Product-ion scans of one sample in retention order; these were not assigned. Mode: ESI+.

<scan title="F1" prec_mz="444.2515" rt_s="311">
<mz_values>138.096 251.179 122.064 444.251 207.153 140.111 139.099 252.181 279.173 124.080 429.235 235.148 159.121 148.065</mz_values>
<intensity_values>100 43 20 18 15 14 11 8 8 8 7 7 6 6</intensity_values>
</scan>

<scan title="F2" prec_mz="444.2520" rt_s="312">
<mz_values>138.095 251.179 207.154 444.249 122.064 140.111 124.080 139.098 252.183 279.174 130.055 159.120 355.266 429.234</mz_values>
<intensity_values>100 44 19 19 18 14 10 10 8 7 7 6 5 5</intensity_values>
</scan>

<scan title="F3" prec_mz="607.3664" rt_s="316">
<mz_values>607.368 535.349 485.257 536.349 583.221 166.090 486.261 467.251 605.357 289.159 565.217 537.355 605.286 299.141</mz_values>
<intensity_values>100 23 9 7 3 3 3 3 3 3 2 2 2 2</intensity_values>
</scan>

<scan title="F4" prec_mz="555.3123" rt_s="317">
<mz_values>555.312 130.054 189.168 333.209 144.106 85.033 119.090 553.298 164.043 133.106 130.089 426.271 243.152 160.047</mz_values>
<intensity_values>100 19 18 13 11 9 8 7 6 6 5 5 5 4</intensity_values>
</scan>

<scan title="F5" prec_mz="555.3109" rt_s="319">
<mz_values>555.311 130.054 189.167 85.033 333.210 144.108 119.089 553.293 164.042 122.031 133.106 130.090 277.092 105.076</mz_values>
<intensity_values>100 19 16 15 14 10 9 9 7 7 7 6 5 5</intensity_values>
</scan>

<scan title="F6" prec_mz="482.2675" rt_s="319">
<mz_values>335.192 353.203 317.182 176.111 336.196 289.194 354.207 188.147 158.102 245.169 241.160 86.101 318.186 169.138</mz_values>
<intensity_values>100 78 19 18 17 14 12 6 5 4 4 4 3 3</intensity_values>
</scan>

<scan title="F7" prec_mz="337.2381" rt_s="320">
<mz_values>335.192 123.048 165.094 317.183 337.236 107.054 163.084 133.105 189.097 203.112 149.064 249.112 137.063 91.059</mz_values>
<intensity_values>100 23 21 18 15 13 10 10 8 8 8 6 6 6</intensity_values>
</scan>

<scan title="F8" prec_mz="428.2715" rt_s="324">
<mz_values>355.266 85.034 287.225 373.277 356.268 325.240 147.121 247.175 411.225 144.106 213.169 161.137 133.106 159.122</mz_values>
<intensity_values>100 41 30 30 25 19 17 14 14 12 12 11 11 10</intensity_values>
</scan>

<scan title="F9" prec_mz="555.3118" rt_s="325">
<mz_values>555.313 333.209 85.033 130.090 144.106 189.169 203.184 274.115 119.091 183.068 164.041 122.032 334.213 133.106</mz_values>
<intensity_values>100 20 19 14 12 7 7 6 5 5 5 5 5 4</intensity_values>
</scan>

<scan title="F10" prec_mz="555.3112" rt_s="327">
<mz_values>555.312 333.211 85.033 144.106 130.090 131.074 189.169 274.114 119.090 203.183 183.070 164.042 133.105 122.032</mz_values>
<intensity_values>100 23 21 13 12 12 8 7 6 6 6 5 5 4</intensity_values>
</scan>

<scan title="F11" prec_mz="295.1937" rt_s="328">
<mz_values>123.048 174.095 203.116 154.079 163.079 124.051 137.065 153.072 125.056 209.072 249.186 232.137 191.063 121.106</mz_values>
<intensity_values>100 24 16 14 7 7 6 6 5 5 5 5 4 4</intensity_values>
</scan>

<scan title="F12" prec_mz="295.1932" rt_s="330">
<mz_values>123.048 174.096 154.080 203.116 124.052 137.063 163.079 232.137 191.064 81.075 121.106 149.064 95.088 277.180</mz_values>
<intensity_values>100 22 12 10 7 7 7 6 5 4 4 4 4 4</intensity_values>
</scan>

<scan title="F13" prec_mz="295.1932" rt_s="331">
<mz_values>123.048 174.095 203.114 154.078 232.137 163.081 124.051 153.071 149.064 137.064 249.187 191.065 95.090 135.119</mz_values>
<intensity_values>100 23 17 10 9 8 8 6 6 6 6 5 5 5</intensity_values>
</scan>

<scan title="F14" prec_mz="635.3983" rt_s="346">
<mz_values>635.399 563.377 564.381 337.238 565.385 536.236</mz_values>
<intensity_values>100 18 6 1 1 1</intensity_values>
</scan>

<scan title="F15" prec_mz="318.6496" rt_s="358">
<mz_values>282.030 264.020 256.053 238.042 204.001 300.040 254.038 119.088 222.012 220.033 159.121 210.051 246.011 147.120</mz_values>
<intensity_values>100 47 25 24 19 18 17 16 16 15 15 14 13 12</intensity_values>
</scan>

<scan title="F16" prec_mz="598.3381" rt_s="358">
<mz_values>162.059 208.065 355.265 190.054 462.269 146.064 356.269 337.256 163.062 209.068 463.272 319.246 191.056 227.147</mz_values>
<intensity_values>100 92 79 62 41 34 22 21 13 12 11 10 8 6</intensity_values>
</scan>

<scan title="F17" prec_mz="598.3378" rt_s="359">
<mz_values>162.059 208.064 355.267 190.054 462.269 146.065 356.269 337.255 163.063 209.067 463.271 191.057 319.245 227.145</mz_values>
<intensity_values>100 83 64 52 35 23 20 17 11 11 9 8 7 7</intensity_values>
</scan>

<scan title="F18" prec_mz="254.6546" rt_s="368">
<mz_values>217.078 107.090 170.083 93.075 177.091 225.136 119.090 95.090 133.105 203.063 207.058 81.074 147.121 121.106</mz_values>
<intensity_values>100 85 74 72 71 71 70 69 62 60 58 57 56 55</intensity_values>
</scan>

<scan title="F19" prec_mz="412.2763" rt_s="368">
<mz_values>357.281 358.285 147.121 135.121 161.137 149.137 247.172 121.106 215.183 109.106 175.152 195.141 95.091 133.106</mz_values>
<intensity_values>100 25 23 19 14 14 13 13 13 12 12 12 11 11</intensity_values>
</scan>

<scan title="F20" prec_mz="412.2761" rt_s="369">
<mz_values>357.282 358.286 161.136 247.173 215.183 147.121 135.121 201.168 121.106 275.205 163.153 175.152 119.090 133.106</mz_values>
<intensity_values>100 25 17 15 15 14 14 12 12 12 12 12 11 11</intensity_values>
</scan>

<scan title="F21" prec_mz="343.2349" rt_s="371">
<mz_values>335.194 325.226 302.224 135.120 165.021 311.228 325.724 336.201 340.361 247.088 186.224 107.089 341.357 123.123</mz_values>
<intensity_values>100 60 55 42 42 39 36 35 35 24 23 22 22 22</intensity_values>
</scan>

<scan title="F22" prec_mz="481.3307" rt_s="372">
<mz_values>481.331 306.283 307.286 335.194 397.274 437.267 353.200 308.288 341.212 450.265 435.248 432.256 191.106 317.183</mz_values>
<intensity_values>100 72 25 10 9 7 7 4 3 3 3 2 2 2</intensity_values>
</scan>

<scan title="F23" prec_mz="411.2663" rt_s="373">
<mz_values>357.281 358.284 147.120 161.135 133.106 243.215 355.267 337.253 107.091 121.106 247.174 135.120 149.136 84.086</mz_values>
<intensity_values>100 34 34 29 28 28 26 26 24 23 22 20 20 20</intensity_values>
</scan>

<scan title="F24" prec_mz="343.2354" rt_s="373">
<mz_values>335.193 325.224 95.091 186.224 302.224 247.085 135.120 302.723 83.090 109.106 336.191 311.229 147.120 340.363</mz_values>
<intensity_values>100 66 64 26 24 24 22 22 20 20 19 19 19 17</intensity_values>
</scan>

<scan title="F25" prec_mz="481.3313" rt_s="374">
<mz_values>481.331 306.283 307.286 397.274 335.194 353.203 437.270 450.262 479.275 398.280 435.253 336.199 341.213 149.101</mz_values>
<intensity_values>100 52 21 7 7 5 5 3 2 2 2 2 2 2</intensity_values>
</scan>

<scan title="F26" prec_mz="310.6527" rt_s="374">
<mz_values>266.037 248.027 238.042 220.032 240.057 202.020 230.017 222.048 204.037 284.046 123.049 239.184 267.041 145.105</mz_values>
<intensity_values>100 38 34 29 26 21 19 18 12 12 11 10 9 9</intensity_values>
</scan>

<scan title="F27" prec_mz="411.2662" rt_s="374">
<mz_values>357.282 147.120 135.121 133.106 175.151 355.271 149.138 201.173 107.090 121.106 161.135 337.255 261.190 130.091</mz_values>
<intensity_values>100 41 40 39 30 30 28 28 28 27 27 26 25 23</intensity_values>
</scan>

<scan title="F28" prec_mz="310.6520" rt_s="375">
<mz_values>266.037 238.042 248.027 220.032 240.058 230.016 222.047 204.039 145.107 284.047 123.047 202.022 186.026 159.120</mz_values>
<intensity_values>100 43 41 32 21 19 18 16 15 14 13 13 12 11</intensity_values>
</scan>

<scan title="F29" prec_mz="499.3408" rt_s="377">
<mz_values>499.341 497.321 497.805 195.006 461.293 333.242 461.793 479.313 355.228 497.222 462.294 496.306 306.286 355.264</mz_values>
<intensity_values>100 49 11 6 6 4 3 3 2 2 2 1 1 1</intensity_values>
</scan>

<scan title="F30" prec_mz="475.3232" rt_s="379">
<mz_values>475.326 306.281 149.100 449.256 307.284 439.783 439.275 431.253 201.102 467.269 119.090 473.328 447.237 147.120</mz_values>
<intensity_values>100 26 6 4 4 4 3 3 3 3 3 2 2 2</intensity_values>
</scan>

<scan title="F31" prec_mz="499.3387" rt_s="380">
<mz_values>499.341 497.313 497.805 461.295 461.794 195.006 333.246 496.315 479.311 462.297 367.218 131.075 109.105 479.281</mz_values>
<intensity_values>100 66 24 16 10 5 4 4 4 2 2 2 1 1</intensity_values>
</scan>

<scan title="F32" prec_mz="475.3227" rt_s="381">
<mz_values>475.325 306.283 439.280 149.103 449.258 439.782 473.323 307.285 467.279 431.248 189.130 440.286 230.121 473.287</mz_values>
<intensity_values>100 25 7 4 3 3 3 3 3 3 2 2 2 2</intensity_values>
</scan>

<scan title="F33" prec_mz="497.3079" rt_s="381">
<mz_values>497.314 495.309 461.292 461.796 184.078 385.229 195.004 367.219 462.299 494.348 479.313 104.111 333.243 201.102</mz_values>
<intensity_values>100 36 26 20 15 9 8 7 7 6 6 5 5 4</intensity_values>
</scan>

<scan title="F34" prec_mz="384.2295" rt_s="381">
<mz_values>174.094 201.099 181.084 160.062 194.112 230.122 232.138 203.116 145.073 249.102 154.079 259.145 223.132 97.106</mz_values>
<intensity_values>100 91 88 86 83 74 70 60 48 47 43 39 37 37</intensity_values>
</scan>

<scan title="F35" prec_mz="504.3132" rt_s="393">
<mz_values>504.313 468.301 468.802 131.075 502.361 195.007 501.352 449.256 201.100 230.121 469.302 467.271 202.107 502.292</mz_values>
<intensity_values>100 24 15 10 8 7 7 6 5 4 4 3 3 3</intensity_values>
</scan>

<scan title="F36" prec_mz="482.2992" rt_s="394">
<mz_values>482.299 308.299 446.288 309.302 446.789 131.075 201.098 479.283 149.099 397.277 313.215 133.103 447.288 230.120</mz_values>
<intensity_values>100 80 22 19 19 9 7 6 6 5 4 4 4 4</intensity_values>
</scan>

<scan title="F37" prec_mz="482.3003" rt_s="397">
<mz_values>482.300 308.299 446.789 309.302 333.243 446.288 480.315 479.329 149.099 407.209 131.076 479.277 463.293 315.228</mz_values>
<intensity_values>100 67 9 8 8 6 5 5 5 5 4 4 4 4</intensity_values>
</scan>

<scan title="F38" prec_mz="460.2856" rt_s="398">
<mz_values>151.081 460.285 149.101 191.110 189.132 205.126 147.120 121.106 135.120 95.092 135.085 161.139 123.123 177.102</mz_values>
<intensity_values>100 83 29 24 22 15 13 11 11 10 10 10 9 9</intensity_values>
</scan>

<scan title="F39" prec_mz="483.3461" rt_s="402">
<mz_values>483.347 481.330 308.301 133.090 89.064 309.300 333.241 149.100 232.153 308.268 441.339 147.118 409.289 149.137</mz_values>
<intensity_values>100 12 6 4 2 2 1 1 1 1 1 1 1 1</intensity_values>
</scan>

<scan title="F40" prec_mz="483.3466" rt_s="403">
<mz_values>483.347 481.330 308.299 133.092 309.302 177.116 89.064 333.237 464.286 463.287 409.281 149.100 109.104 355.219</mz_values>
<intensity_values>100 15 3 2 2 1 1 1 1 1 1 1 1 1</intensity_values>
</scan>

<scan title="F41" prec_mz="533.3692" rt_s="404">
<mz_values>533.366 497.319 497.822 531.365 131.074 531.330 498.332 201.103 355.214 507.260 531.221 337.211 299.124 497.745</mz_values>
<intensity_values>100 8 7 4 3 3 3 2 2 1 1 1 1 1</intensity_values>
</scan>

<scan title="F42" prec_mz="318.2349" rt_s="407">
<mz_values>95.091 133.105 121.104 81.075 147.122 97.104 109.105 161.136 105.074 97.068 163.149 119.090 93.074 239.101</mz_values>
<intensity_values>100 94 90 71 71 62 58 55 52 47 47 43 42 42</intensity_values>
</scan>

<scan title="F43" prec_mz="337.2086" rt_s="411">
<mz_values>337.209 123.048 319.197 335.195 320.202 95.090 305.208 277.221 124.050 261.103 98.981 109.108 165.095 135.119</mz_values>
<intensity_values>100 32 18 5 5 4 3 3 3 3 2 2 2 2</intensity_values>
</scan>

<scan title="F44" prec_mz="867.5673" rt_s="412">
<mz_values>867.566 795.542 131.075 796.548 132.077</mz_values>
<intensity_values>100 2 2 1 1</intensity_values>
</scan>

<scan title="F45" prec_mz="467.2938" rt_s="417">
<mz_values>467.294 465.301 149.102 292.303 189.132 186.976 191.112 310.312 447.261 427.286 320.206 431.284 465.253</mz_values>
<intensity_values>100 17 11 9 7 3 3 3 3 3 3 3 3</intensity_values>
</scan>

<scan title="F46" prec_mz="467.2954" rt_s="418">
<mz_values>467.294 465.302 149.098 292.304 186.971 155.015 431.283 189.131 315.234 320.205 98.984 229.050 377.243 337.203</mz_values>
<intensity_values>100 32 11 9 8 7 7 7 6 5 5 4 4 4</intensity_values>
</scan>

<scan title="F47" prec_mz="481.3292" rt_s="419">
<mz_values>481.330 317.250 184.077 104.111 165.096 479.307 224.097 187.042 124.079 125.005 479.281 280.158 445.780 318.249</mz_values>
<intensity_values>100 13 9 8 7 5 5 4 4 4 4 4 4 3</intensity_values>
</scan>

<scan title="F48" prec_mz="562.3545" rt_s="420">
<mz_values>562.354 526.343 526.844 131.075 527.346 527.846 103.081 201.100 133.104 367.341 369.353 132.078 230.119 560.349</mz_values>
<intensity_values>100 34 17 16 7 3 3 2 2 2 2 2 2 2</intensity_values>
</scan>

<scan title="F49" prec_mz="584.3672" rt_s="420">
<mz_values>584.366 548.357 548.859 131.075 549.360 133.090 141.024 177.118 581.437 103.080 89.065 549.862 159.035 242.288</mz_values>
<intensity_values>100 25 19 10 7 5 4 3 2 2 2 2 2 2</intensity_values>
</scan>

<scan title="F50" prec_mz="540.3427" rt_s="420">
<mz_values>540.341 504.331 504.831 131.074 505.335 89.064 230.122 133.090 259.143 242.291 505.846 177.121 223.127 201.097</mz_values>
<intensity_values>100 32 20 11 7 4 4 3 3 2 2 2 2 2</intensity_values>
</scan>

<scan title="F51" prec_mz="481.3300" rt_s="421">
<mz_values>481.331 184.076 317.248 104.111 165.094 293.275 337.210 149.100 181.032 479.301 131.074 318.250 308.297 448.286</mz_values>
<intensity_values>100 10 9 8 8 7 6 6 6 5 5 5 5 5</intensity_values>
</scan>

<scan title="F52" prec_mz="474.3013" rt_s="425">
<mz_values>474.301 438.292 438.791 439.291 131.074 165.095 230.121 223.131 181.083 281.142 451.283 121.106 439.797 203.117</mz_values>
<intensity_values>100 34 20 5 5 5 4 3 2 2 2 2 2 2</intensity_values>
</scan>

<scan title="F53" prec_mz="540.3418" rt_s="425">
<mz_values>540.341 504.331 504.832 511.336 131.074 505.328 133.089 103.079 117.096 477.265 361.183 201.098 303.143 419.226</mz_values>
<intensity_values>100 9 5 4 3 2 2 2 2 1 1 1 1 1</intensity_values>
</scan>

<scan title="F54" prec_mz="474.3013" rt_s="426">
<mz_values>474.301 438.292 438.793 165.095 439.291 201.101 131.074 259.146 181.085 230.122 173.089 194.113 145.109 447.303</mz_values>
<intensity_values>100 37 23 8 6 5 5 3 3 2 2 2 2 2</intensity_values>
</scan>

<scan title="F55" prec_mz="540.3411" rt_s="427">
<mz_values>540.339 504.333 504.837 131.075 505.330 103.043 511.839 177.117 504.289 497.363 99.085 535.314 477.263 512.337</mz_values>
<intensity_values>100 7 3 3 2 2 2 2 2 2 1 1 1 1</intensity_values>
</scan>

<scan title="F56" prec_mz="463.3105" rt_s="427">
<mz_values>151.079 460.333 131.074 461.337 461.283 451.271 191.111 165.094 403.236 327.182 433.262 192.112</mz_values>
<intensity_values>100 63 26 21 11 9 8 8 8 6 5 5</intensity_values>
</scan>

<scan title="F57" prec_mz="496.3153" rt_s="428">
<mz_values>496.314 155.014 460.304 124.045 460.804 467.307 467.817 449.261 429.288 133.090 389.218 494.340 331.231 433.265</mz_values>
<intensity_values>100 6 6 5 5 4 3 3 2 2 2 2 2 2</intensity_values>
</scan>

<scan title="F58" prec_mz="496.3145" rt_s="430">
<mz_values>496.313 155.014 467.310 460.803 460.300 449.259 389.210 331.177 117.096 494.342 333.242 468.316 165.094 201.098</mz_values>
<intensity_values>100 9 6 3 3 2 2 2 2 2 2 2 2 2</intensity_values>
</scan>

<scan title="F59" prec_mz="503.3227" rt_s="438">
<mz_values>503.322 467.313 467.813 468.316 501.353 131.076 500.382 230.121 201.100 451.279 194.113 447.293 467.248 331.215</mz_values>
<intensity_values>100 53 28 11 7 5 4 3 3 2 2 2 2 2</intensity_values>
</scan>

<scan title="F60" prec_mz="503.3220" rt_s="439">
<mz_values>503.322 467.311 467.813 468.315 131.075 501.354 501.319 500.383 181.083 433.264 327.182 175.140 487.323 201.101</mz_values>
<intensity_values>100 44 25 11 7 4 3 3 2 2 2 2 2 2</intensity_values>
</scan>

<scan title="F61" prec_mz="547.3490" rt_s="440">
<mz_values>547.348 511.336 511.841 117.095 131.073 433.242 518.343 375.200 512.342 518.846 103.043 313.200 175.137 523.333</mz_values>
<intensity_values>100 5 4 2 2 2 1 1 1 1 1 1 1 1</intensity_values>
</scan>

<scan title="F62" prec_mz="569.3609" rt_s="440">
<mz_values>569.362 533.348 540.359 117.095 535.305 540.862 131.073 533.866 534.349 142.941 103.044 175.139 477.263 243.294</mz_values>
<intensity_values>100 4 2 2 2 2 2 2 2 1 1 1 1 1</intensity_values>
</scan>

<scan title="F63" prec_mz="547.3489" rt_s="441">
<mz_values>547.348 511.333 518.348 511.838 117.094 518.846 375.198 103.042 99.087 175.135 317.158 131.074 519.348 433.243</mz_values>
<intensity_values>100 4 3 3 2 2 1 1 1 1 1 1 1 1</intensity_values>
</scan>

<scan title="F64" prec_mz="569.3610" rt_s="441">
<mz_values>569.362 533.349 533.852 419.229 540.352 361.187 477.267 117.096 540.859 131.074 87.050 303.141 103.044 535.309</mz_values>
<intensity_values>100 4 4 3 2 2 2 2 1 1 1 1 1 1</intensity_values>
</scan>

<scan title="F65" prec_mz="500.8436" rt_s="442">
<mz_values>467.312 467.814 499.339 201.102 468.318 131.075 498.364 467.256 230.120 103.080 468.818 153.072 498.316 194.113</mz_values>
<intensity_values>100 47 12 12 9 9 6 4 4 4 4 4 4 4</intensity_values>
</scan>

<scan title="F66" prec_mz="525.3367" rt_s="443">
<mz_values>525.335 184.078 489.325 117.096 496.331 341.310 489.825 496.835 175.136 447.258 331.211 125.003 87.049 389.210</mz_values>
<intensity_values>100 5 3 3 3 3 2 2 2 2 1 1 1 1</intensity_values>
</scan>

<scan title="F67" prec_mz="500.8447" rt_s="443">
<mz_values>467.312 467.812 499.331 131.074 468.319 498.364 230.118 117.096 389.265 87.048 468.814 307.157</mz_values>
<intensity_values>100 46 24 13 8 7 6 6 5 5 5 4</intensity_values>
</scan>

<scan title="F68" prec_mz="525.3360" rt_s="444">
<mz_values>525.334 184.078 496.334 489.327 117.059 496.829 389.221 505.301 331.176 157.130 341.313 117.098 523.340 255.160</mz_values>
<intensity_values>100 4 4 2 2 2 2 1 1 1 1 1 1 1</intensity_values>
</scan>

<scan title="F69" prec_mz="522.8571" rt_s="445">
<mz_values>496.331 184.079 496.834 117.096 175.139 505.296 389.214 489.323 341.307 489.831 104.112 331.177 447.255 390.261</mz_values>
<intensity_values>100 91 67 49 46 42 41 33 31 28 28 28 24 20</intensity_values>
</scan>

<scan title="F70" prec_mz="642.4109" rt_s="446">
<mz_values>642.408 469.367 165.095 606.396 131.074 606.899 470.372 357.233 607.394 339.223 117.095 199.025 346.274 607.901</mz_values>
<intensity_values>100 36 25 16 12 10 7 6 5 5 4 4 4 3</intensity_values>
</scan>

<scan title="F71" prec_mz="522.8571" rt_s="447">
<mz_values>184.077 496.333 447.263 496.835 489.327 505.305 331.179 389.214 117.056 104.111 489.829 131.075 506.308 159.105</mz_values>
<intensity_values>100 98 64 58 44 44 41 37 36 33 31 30 30 29</intensity_values>
</scan>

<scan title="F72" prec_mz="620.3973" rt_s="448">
<mz_values>620.396 584.384 131.074 584.888 371.216 585.385 353.202 175.138 165.090 117.095 321.244 617.394 584.320 230.121</mz_values>
<intensity_values>100 16 10 8 6 6 4 4 2 2 2 2 2 2</intensity_values>
</scan>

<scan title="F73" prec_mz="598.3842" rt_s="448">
<mz_values>598.382 562.373 562.874 131.075 563.378 279.236 117.095 259.142 175.136 563.876 201.100 297.244 403.236 230.121</mz_values>
<intensity_values>100 21 13 12 7 2 2 2 2 2 1 1 1 1</intensity_values>
</scan>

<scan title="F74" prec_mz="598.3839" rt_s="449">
<mz_values>598.382 562.371 131.074 562.875 563.372 117.094 175.138 279.235 103.079 201.100 569.375 313.205 299.261 563.872</mz_values>
<intensity_values>100 16 7 6 3 3 2 2 1 1 1 1 1 1</intensity_values>
</scan>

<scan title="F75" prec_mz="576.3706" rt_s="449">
<mz_values>576.370 540.358 540.859 131.074 541.360 103.080 117.096 371.239 573.355 189.114 487.332 115.079 288.162 201.100</mz_values>
<intensity_values>100 23 13 8 4 3 2 2 2 1 1 1 1 1</intensity_values>
</scan>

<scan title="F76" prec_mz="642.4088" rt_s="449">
<mz_values>642.408 469.368 165.094 606.395 131.074 613.405 117.095 470.374 607.403 606.895 241.042 233.179 87.049 199.023</mz_values>
<intensity_values>100 15 9 6 5 4 4 4 3 2 2 2 2 2</intensity_values>
</scan>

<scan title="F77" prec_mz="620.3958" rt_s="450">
<mz_values>620.397 584.387 584.888 131.074 117.096 591.392 175.139 617.406 585.387 353.204 233.176 133.090 371.212 405.210</mz_values>
<intensity_values>100 9 6 5 4 3 3 2 2 2 2 2 1 1</intensity_values>
</scan>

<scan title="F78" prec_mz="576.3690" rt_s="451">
<mz_values>576.369 540.360 540.860 131.074 541.360 117.096 175.137 547.871 573.347 547.369 103.044 103.079 87.048 201.100</mz_values>
<intensity_values>100 11 9 5 4 3 2 2 2 2 1 1 1 1</intensity_values>
</scan>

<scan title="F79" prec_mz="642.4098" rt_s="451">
<mz_values>642.408 469.370 165.095 117.096 606.398 470.372 241.035 175.135 606.896 131.074 623.346 613.910 613.409 333.155</mz_values>
<intensity_values>100 7 6 4 3 2 2 2 2 2 2 2 1 1</intensity_values>
</scan>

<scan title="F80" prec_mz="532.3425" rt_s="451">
<mz_values>532.343 496.332 496.834 497.335 131.074 117.094 175.135 389.249 327.178 447.290 403.231 529.380 505.341 461.271</mz_values>
<intensity_values>100 43 27 9 8 3 2 2 2 2 2 1 1 1</intensity_values>
</scan>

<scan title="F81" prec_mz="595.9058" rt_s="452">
<mz_values>117.096 562.373 562.874 569.378 131.074 175.137 361.185 592.401 569.875 103.043 477.275 313.198 594.358 151.080</mz_values>
<intensity_values>100 98 56 55 49 48 38 33 31 30 28 27 23 22</intensity_values>
</scan>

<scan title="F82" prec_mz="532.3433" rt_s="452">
<mz_values>532.343 496.332 496.834 497.338 131.075 497.838 103.080 403.235 175.139 529.349 447.283 230.121 385.223 371.244</mz_values>
<intensity_values>100 36 25 7 5 2 2 1 1 1 1 1 1 1</intensity_values>
</scan>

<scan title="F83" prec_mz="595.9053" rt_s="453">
<mz_values>117.094 562.373 131.074 569.379 419.230 361.184 175.138 389.251 593.346 233.177 477.273 592.893 535.305 103.042</mz_values>
<intensity_values>100 91 52 50 48 44 40 39 35 33 33 31 29 28</intensity_values>
</scan>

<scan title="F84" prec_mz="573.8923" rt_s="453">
<mz_values>117.096 547.871 547.369 540.358 375.200 175.137 433.245 540.856 389.252 491.287 572.341 103.043 115.079 87.050</mz_values>
<intensity_values>100 79 79 71 71 63 55 45 42 42 35 35 31 30</intensity_values>
</scan>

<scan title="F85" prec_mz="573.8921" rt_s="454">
<mz_values>547.370 540.358 175.137 117.095 433.246 375.201 549.325 103.045 317.164 491.286 547.867 131.075 233.178 389.256</mz_values>
<intensity_values>100 93 78 74 68 65 65 61 51 48 41 41 40 38</intensity_values>
</scan>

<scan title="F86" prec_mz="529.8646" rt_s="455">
<mz_values>496.333 496.835 131.074 497.335 497.844 117.097 103.079 201.102 230.121 331.209 505.328 181.085 385.219 157.126</mz_values>
<intensity_values>100 53 17 10 6 4 3 3 3 3 3 3 3 3</intensity_values>
</scan>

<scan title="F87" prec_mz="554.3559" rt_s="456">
<mz_values>554.356 518.345 525.358 175.137 117.095 518.849 447.257 389.220 525.857 117.060 505.291 131.074 331.176 487.325</mz_values>
<intensity_values>100 5 4 3 3 2 2 2 2 1 1 1 1 1</intensity_values>
</scan>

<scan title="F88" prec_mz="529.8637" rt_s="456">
<mz_values>496.331 496.835 131.075 497.339 117.096 527.343 497.840 142.940 99.085 133.089 390.257 223.133 103.082 327.177</mz_values>
<intensity_values>100 51 28 17 7 5 4 4 4 4 4 4 4 3</intensity_values>
</scan>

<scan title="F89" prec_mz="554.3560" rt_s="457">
<mz_values>554.356 525.351 525.854 518.348 117.096 389.216 175.136 447.262 518.849 313.204 505.302 331.181 429.285 131.073</mz_values>
<intensity_values>100 5 2 2 2 2 2 1 1 1 1 1 1 1</intensity_values>
</scan>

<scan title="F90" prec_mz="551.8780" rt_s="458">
<mz_values>525.352 525.854 389.218 447.258 505.299 518.851 518.344 175.140 313.202 117.060 117.095 157.106 331.179 371.203</mz_values>
<intensity_values>100 40 29 27 26 20 18 18 14 14 14 14 13 12</intensity_values>
</scan>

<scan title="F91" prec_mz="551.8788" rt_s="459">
<mz_values>525.352 447.259 117.094 525.854 389.253 505.298 331.178 389.215 117.060 175.138 518.344 313.195 518.846 99.086</mz_values>
<intensity_values>100 56 55 51 44 38 36 34 31 26 19 18 17 17</intensity_values>
</scan>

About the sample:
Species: Mus musculus
Acquired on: impact
Preparation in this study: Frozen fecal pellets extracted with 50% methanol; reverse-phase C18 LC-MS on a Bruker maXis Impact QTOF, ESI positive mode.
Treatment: uninfected control
Material: feces
Method: LC-MS C18 positive ESI, maXis Impact
Health: healthy
Infection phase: post
Extract: 50% methanol
Time: day 28 post-infection
Latitude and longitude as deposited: 32.84 N, 117.26 W
